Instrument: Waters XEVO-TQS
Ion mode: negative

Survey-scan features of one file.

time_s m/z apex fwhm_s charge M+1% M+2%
664 576.084 1.5e6 50 - - -
664 135.783 1.4e6 63 - - -
664 292.825 1.4e6 18 - - -
664 141.353 1.3e6 42 - - -
664 576.340 1.2e6 29 - - -
664 293.145 1.1e6 16 - - -
664 604.504 1.0e6 24 - - -
667 451.966 1.5e6 34 - - -
667 631.964 1.2e6 34 - - -
667 114.976 1.2e6 29 - - -
667 136.936 1.2e6 50 - - -
667 88.726 1.1e6 26 - - -
669 248.844 1.6e6 29 - - -
669 227.206 1.4e6 26 - - -
669 452.158 1.1e6 16 - - -
672 325.089 1.5e6 53 - - -
672 147.051 1.3e6 32 - - -
672 241.226 1.3e6 50 - - -
672 422.008 1.3e6 21 - - -
672 632.476 1.2e6 40 - - -
675 227.398 1.5e6 26 - - -
675 268.690 1.4e6 21 - - -
675 452.030 1.3e6 63 - - -
677 135.719 1.4e6 21 - - -
677 254.542 1.4e6 26 - - -
677 293.017 1.4e6 24 - - -
677 367.340 1.1e6 24 - - -
677 92.631 9.7e5 47 - - -
680 241.418 1.5e6 42 - - -
680 325.409 1.4e6 21 - - -
680 154.990 1.4e6 34 - - -
680 240.842 1.2e6 45 - - -
682 325.217 1.4e6 34 - - -
682 425.208 1.4e6 18 - - -
682 118.945 1.4e6 24 - - -
682 226.758 1.3e6 21 - - -
682 227.078 1.2e6 58 - - -
685 119.137 1.4e6 50 - - -
685 338.981 1.4e6 18 - - -
685 76.881 1.4e6 21 - - -
688 146.923 1.5e6 13 - - -
688 268.946 1.4e6 53 - - -
690 227.142 1.5e6 69 - - -
690 146.603 1.4e6 32 - - -
690 292.697 1.1e6 21 - - -
693 256.526 1.5e6 45 - - -
693 421.944 1.1e6 24 - - -
693 352.936 9.2e5 16 - - -
696 576.084 1.4e6 21 - - -
696 451.774 1.2e6 34 - - -
696 168.691 1.0e6 18 - - -
696 310.685 9.1e5 24 - - -
696 137.320 9.0e5 26 - - -
696 325.281 7.5e5 18 - - -
698 146.795 1.4e6 42 - - -
698 172.724 9.9e5 18 - - -
698 114.528 9.2e5 13 - - -
701 169.011 1.6e6 32 - - -
701 173.108 1.3e6 69 - - -
701 241.098 1.3e6 21 - - -
701 201.278 1.2e6 26 - - -
701 325.153 9.6e5 21 - - -
704 252.813 1.5e6 32 - - -
704 366.955 1.4e6 18 - - -
704 168.563 1.3e6 24 - - -
706 268.690 1.5e6 18 - - -
706 248.972 1.3e6 37 - - -
706 367.147 1.2e6 40 - - -
706 253.197 7.6e5 26 - - -
709 116.833 1.6e6 24 - - -
709 180.471 1.4e6 16 - - -
709 184.952 8.9e5 37 - - -
711 135.783 1.4e6 18 - - -
711 171.124 1.3e6 24 - - -
711 116.961 1.3e6 42 - - -
711 422.584 1.1e6 18 - - -
711 170.996 1.1e6 13 - - -
711 156.591 8.8e5 18 - - -
714 576.340 1.4e6 13 - - -
714 366.891 1.4e6 24 - - -
714 117.025 1.2e6 32 - - -
714 170.932 1.1e6 40 - - -
714 94.872 9.0e5 18 - - -
714 114.464 8.9e5 13 - - -
717 169.075 1.5e6 16 - - -
717 292.825 1.4e6 21 - - -
717 227.014 1.3e6 37 - - -
717 170.868 1.3e6 34 - - -
717 311.198 1.2e6 37 - - -
717 201.150 1.1e6 29 - - -
717 311.262 1.0e6 24 - - -
717 88.918 9.2e5 24 - - -
717 366.763 9.0e5 16 - - -
719 116.897 1.6e6 37 - - -
719 158.896 1.5e6 26 - - -
719 156.719 1.4e6 13 - - -
719 170.804 1.3e6 16 - - -
719 275.028 1.1e6 24 - - -
719 136.616 1.1e6 18 - - -
722 92.631 1.4e6 13 - - -
